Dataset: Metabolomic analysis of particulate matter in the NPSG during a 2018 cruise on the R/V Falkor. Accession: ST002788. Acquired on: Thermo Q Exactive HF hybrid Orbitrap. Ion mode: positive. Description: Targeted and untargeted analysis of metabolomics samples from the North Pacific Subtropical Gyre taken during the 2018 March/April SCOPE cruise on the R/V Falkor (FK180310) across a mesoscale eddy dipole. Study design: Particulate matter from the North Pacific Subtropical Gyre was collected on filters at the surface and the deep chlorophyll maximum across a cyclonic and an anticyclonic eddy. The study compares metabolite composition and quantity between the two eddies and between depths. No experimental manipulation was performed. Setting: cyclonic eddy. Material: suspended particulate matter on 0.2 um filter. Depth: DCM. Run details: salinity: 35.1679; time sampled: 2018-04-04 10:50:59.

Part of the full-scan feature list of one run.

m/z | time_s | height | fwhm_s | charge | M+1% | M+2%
61.029 | 4 | 9.8e5 | 7 | - | - | -
124.087 | 6 | 7.4e6 | 3 | - | - | -
98.072 | 6 | 2.0e6 | 3 | - | - | -
99.056 | 6 | 8.7e5 | 4 | - | - | -
84.056 | 7 | 6.2e6 | 3 | - | - | -
126.066 | 7 | 1.1e6 | 4 | - | - | -
74.097 | 8 | 2.3e7 | 3 | 1 | 5 | -
552.811 | 8 | 3.8e6 | 5 | 1 | 4 | -
72.081 | 8 | 2.9e6 | 3 | - | - | -
139.123 | 8 | 2.3e6 | 4 | - | - | -
530.830 | 8 | 1.9e6 | 5 | - | - | -
676.812 | 8 | 1.8e6 | 5 | - | - | -
115.123 | 8 | 1.7e6 | 3 | - | - | -
111.092 | 8 | 1.6e6 | 4 | - | - | -
636.794 | 8 | 1.3e6 | 5 | - | - | -
658.776 | 8 | 1.2e6 | 5 | - | - | -
698.795 | 8 | 1.2e6 | 5 | - | - | -
727.822 | 8 | 1.1e6 | 4 | - | - | -
674.839 | 8 | 1.1e6 | 5 | - | - | -
758.822 | 8 | 1.0e6 | 5 | - | - | -
685.830 | 8 | 8.6e5 | 5 | - | - | -
113.108 | 8 | 8.6e5 | 4 | - | - | -
643.839 | 8 | 8.3e5 | 4 | - | - | -
88.076 | 8 | 8.0e5 | 205 | - | - | -
601.848 | 8 | 7.9e5 | 5 | - | - | -
102.128 | 8 | 7.8e5 | 3 | - | - | -
87.092 | 8 | 6.9e5 | 4 | - | - | -
663.848 | 8 | 6.9e5 | 4 | - | - | -
396.849 | 8 | 6.8e5 | 7 | - | - | -
590.857 | 8 | 6.3e5 | 4 | - | - | -
782.776 | 8 | 5.7e5 | 5 | - | - | -
696.821 | 8 | 5.5e5 | 4 | - | - | -
100.113 | 8 | 5.3e5 | 4 | - | - | -
101.108 | 8 | 5.2e5 | 3 | - | - | -
621.857 | 8 | 5.2e5 | 5 | - | - | -
747.832 | 8 | 5.0e5 | 5 | - | - | -
354.895 | 8 | 4.8e5 | 6 | - | - | -
612.839 | 8 | 4.0e5 | 4 | - | - | -
780.802 | 8 | 3.9e5 | 5 | - | - | -
128.954 | 9 | 2.4e8 | 10 | 1 | 1 | 1
234.918 | 9 | 6.0e7 | 8 | 1 | 2 | 1
274.910 | 9 | 4.6e7 | 8 | 1 | 2 | 1
168.946 | 9 | 3.1e7 | 10 | - | - | -
340.882 | 9 | 2.3e7 | 7 | 1 | 4 | 2
318.900 | 9 | 1.4e7 | 8 | 1 | 3 | 2
380.875 | 9 | 1.3e7 | 6 | 1 | 4 | -
296.918 | 9 | 9.6e6 | 9 | - | - | -
446.847 | 9 | 8.8e6 | 5 | 1 | 4 | 2
402.883 | 9 | 8.2e6 | 7 | 1 | 4 | -
380.900 | 9 | 6.2e6 | 8 | - | - | -
526.884 | 9 | 5.7e6 | 7 | 1 | 9 | -
486.865 | 9 | 5.5e6 | 6 | 1 | 6 | 3
424.865 | 9 | 5.4e6 | 6 | 1 | 5 | 3
144.928 | 9 | 5.1e6 | 10 | - | - | -
464.883 | 9 | 4.8e6 | 7 | - | - | -
548.866 | 9 | 4.4e6 | 6 | 1 | 10 | -
486.840 | 9 | 4.3e6 | 5 | 1 | 5 | -
632.848 | 9 | 4.2e6 | 6 | 1 | 11 | 3
570.848 | 9 | 3.8e6 | 6 | 1 | 7 | -
716.831 | 9 | 3.7e6 | 6 | 1 | 11 | -
800.813 | 9 | 2.7e6 | 5 | - | - | -
654.830 | 9 | 2.7e6 | 5 | 1 | 7 | -
208.939 | 9 | 2.7e6 | 9 | - | - | -
508.848 | 9 | 2.5e6 | 5 | - | - | -
694.849 | 9 | 2.3e6 | 6 | - | - | -
250.892 | 9 | 2.2e6 | 8 | - | - | -
610.866 | 9 | 2.1e6 | 7 | - | - | -
592.830 | 9 | 1.8e6 | 5 | 1 | 8 | -
290.884 | 9 | 1.8e6 | 8 | - | - | -
252.928 | 9 | 1.7e6 | 8 | - | - | -
358.919 | 9 | 1.7e6 | 9 | - | - | -
738.813 | 9 | 1.6e6 | 5 | - | - | -
314.903 | 9 | 1.6e6 | 8 | - | - | -
292.876 | 9 | 1.6e6 | 7 | - | - | -
614.812 | 9 | 1.4e6 | 5 | - | - | -
592.804 | 9 | 1.2e6 | 5 | - | - | -
356.856 | 9 | 1.1e6 | 6 | - | - | -
332.869 | 9 | 7.9e5 | 7 | - | - | -
769.813 | 9 | 7.4e5 | 5 | - | - | -
420.867 | 9 | 7.1e5 | 7 | - | - | -
811.804 | 9 | 7.0e5 | 5 | - | - | -
720.776 | 9 | 7.0e5 | 5 | - | - | -
398.841 | 9 | 6.3e5 | 5 | - | - | -
358.893 | 9 | 6.2e5 | 7 | - | - | -
705.839 | 9 | 5.9e5 | 5 | - | - | -
760.794 | 9 | 5.5e5 | 5 | - | - | -
294.874 | 9 | 5.4e5 | 8 | - | - | -
334.875 | 9 | 5.1e5 | 8 | - | - | -
462.821 | 9 | 4.7e5 | 5 | - | - | -
764.740 | 9 | 4.2e5 | 5 | - | - | -
146.926 | 9 | 4.0e5 | 9 | - | - | -
80.050 | 10 | 1.0e6 | 13 | 1 | 6 | -
338.342 | 11 | 8.1e5 | 41 | 1 | 30 | -
61.040 | 11 | 7.6e5 | 17 | - | - | -
122.097 | 12 | 6.5e6 | 553 | - | - | -
123.041 | 12 | 1.0e6 | 6 | - | - | -
358.880 | 12 | 6.8e5 | 14 | - | - | -
464.845 | 12 | 3.8e5 | 8 | - | - | -
186.944 | 13 | 1.3e6 | 40 | - | - | -
292.908 | 13 | 9.4e5 | 19 | 1 | 12 | 14
226.937 | 13 | 8.4e5 | 23 | - | - | -
272.970 | 13 | 7.9e5 | 78 | - | - | -
94.066 | 13 | 4.9e5 | 19 | - | - | -
253.105 | 13 | 4.3e5 | 29 | - | - | -
169.980 | 13 | 3.9e5 | 8 | - | - | -
120.973 | 25 | 5.8e5 | 65 | - | - | -
122.007 | 45 | 6.0e5 | 428 | - | - | -
83.061 | 57 | 3.2e6 | 550 | - | - | -
348.202 | 93 | 9.4e5 | 8 | 1 | 17 | -
304.176 | 93 | 8.2e5 | 8 | 1 | 13 | -
214.090 | 97 | 1.8e6 | 8 | 1 | 12 | 4
118.065 | 97 | 1.0e6 | 38 | 1 | 8 | -
228.196 | 98 | 4.4e5 | 17 | - | - | -
113.060 | 100 | 1.1e6 | 20 | 1 | 6 | -
198.185 | 105 | 1.1e6 | 8 | 1 | 14 | -
196.170 | 105 | 1.0e6 | 7 | 1 | 14 | -
184.170 | 108 | 8.4e5 | 24 | 1 | 11 | -
388.254 | 108 | 5.0e5 | 6 | - | - | -
344.228 | 110 | 5.8e5 | 7 | 1 | 16 | -
300.202 | 113 | 7.7e5 | 6 | 1 | 12 | -
239.149 | 117 | 1.2e6 | 6 | 1 | 12 | 11
256.176 | 117 | 4.6e5 | 6 | - | - | -
100.076 | 120 | 1.2e6 | 480 | - | - | -
109.102 | 121 | 5.1e5 | 479 | - | - | -
195.123 | 122 | 3.1e6 | 5 | 1 | 9 | -
97.065 | 122 | 1.2e6 | 340 | - | - | -
114.092 | 122 | 5.9e5 | 28 | - | - | -
137.096 | 122 | 5.5e5 | 477 | - | - | -
121.101 | 122 | 5.4e5 | 477 | - | - | -
227.128 | 122 | 4.8e5 | 475 | 1 | 15 | -
212.149 | 122 | 4.6e5 | 5 | - | - | -
138.091 | 123 | 8.5e6 | 119 | 1 | 9 | -
169.086 | 123 | 9.2e5 | 470 | - | - | -
95.086 | 123 | 7.3e5 | 477 | 1 | 8 | -
183.102 | 123 | 6.7e5 | 457 | 1 | 12 | -
202.180 | 124 | 6.0e5 | 18 | - | - | -
239.139 | 124 | 5.7e5 | 6 | - | - | -
109.065 | 124 | 5.4e5 | 477 | - | - | -
152.071 | 127 | 2.2e6 | 18 | 1 | 8 | -
124.076 | 127 | 5.2e5 | 158 | - | - | -
124.087 | 127 | 6.9e5 | 489 | - | - | -
151.097 | 129 | 1.4e6 | 22 | 1 | 7 | -
168.123 | 129 | 5.9e5 | 22 | - | - | -
130.086 | 135 | 4.5e5 | 340 | - | - | -
124.041 | 136 | 8.4e5 | 64 | 1 | 6 | -
182.118 | 136 | 7.2e5 | 32 | 1 | 11 | -
234.918 | 143 | 5.7e5 | 4 | - | - | -
111.092 | 143 | 5.2e5 | 4 | - | - | -
87.092 | 143 | 3.8e5 | 4 | - | - | -
123.056 | 148 | 6.4e5 | 22 | 1 | 9 | -
353.936 | 179 | 1.4e6 | 55 | - | - | -
144.982 | 180 | 4.8e6 | 127 | 1 | 4 | 45
233.915 | 180 | 7.8e5 | 15 | - | - | -
355.934 | 180 | 6.1e5 | 55 | - | - | -
235.913 | 181 | 7.1e5 | 14 | - | - | -
139.050 | 187 | 5.3e5 | 21 | - | - | -
171.084 | 190 | 3.3e6 | 15 | 1 | 8 | -
153.074 | 190 | 2.5e6 | 16 | 1 | 8 | -
121.040 | 190 | 7.7e5 | 21 | - | - | -
139.075 | 194 | 5.8e5 | 488 | - | - | -
124.040 | 195 | 1.3e6 | 20 | 1 | 6 | -
150.113 | 196 | 8.2e5 | 20 | - | - | -
128.954 | 202 | 1.6e7 | 4 | - | - | -
62.982 | 202 | 3.9e6 | 4 | - | - | -
87.092 | 202 | 3.9e6 | 4 | - | - | -
168.946 | 202 | 3.3e6 | 4 | - | - | -
234.918 | 202 | 1.6e6 | 4 | - | - | -
103.087 | 202 | 7.1e5 | 5 | - | - | -
101.071 | 202 | 6.7e5 | 4 | - | - | -
111.092 | 202 | 5.5e5 | 4 | - | - | -
98.072 | 202 | 5.1e5 | 4 | - | - | -
113.108 | 202 | 4.9e5 | 4 | - | - | -
75.056 | 202 | 4.1e5 | 152 | - | - | -
97.077 | 202 | 3.8e5 | 50 | - | - | -
181.127 | 211 | 4.0e5 | 22 | - | - | -
268.104 | 212 | 1.8e6 | 17 | 1 | 10 | -
138.056 | 228 | 4.5e7 | 15 | 1 | 5 | -
136.062 | 228 | 6.0e6 | 15 | 1 | 6 | -
137.059 | 228 | 7.2e5 | 15 | - | - | -
388.037 | 228 | 7.2e5 | 14 | - | - | -
139.053 | 228 | 6.2e5 | 7 | - | - | -
233.915 | 228 | 4.4e5 | 219 | - | - | -
235.913 | 228 | 4.1e5 | 172 | - | - | -
123.100 | 229 | 5.4e5 | 317 | - | - | -
153.091 | 229 | 4.1e5 | 490 | - | - | -
139.053 | 231 | 5.4e5 | 9 | - | - | -
114.067 | 242 | 6.9e5 | 14 | - | - | -
181.102 | 249 | 4.4e5 | 18 | - | - | -
166.086 | 262 | 4.3e5 | 30 | - | - | -
154.053 | 264 | 4.1e5 | 14 | - | - | -
123.081 | 272 | 2.4e6 | 485 | - | - | -
111.081 | 275 | 9.2e5 | 486 | - | - | -
99.045 | 275 | 4.3e5 | 484 | - | - | -
115.076 | 278 | 5.8e5 | 474 | - | - | -
116.107 | 280 | 3.8e5 | 216 | - | - | -
137.046 | 286 | 7.2e5 | 21 | - | - | -
112.051 | 290 | 1.1e6 | 19 | - | - | -
144.102 | 299 | 2.9e6 | 19 | 1 | 7 | -
132.102 | 306 | 5.8e6 | 21 | 1 | 7 | -
76.076 | 313 | 3.4e7 | 20 | 1 | 4 | -
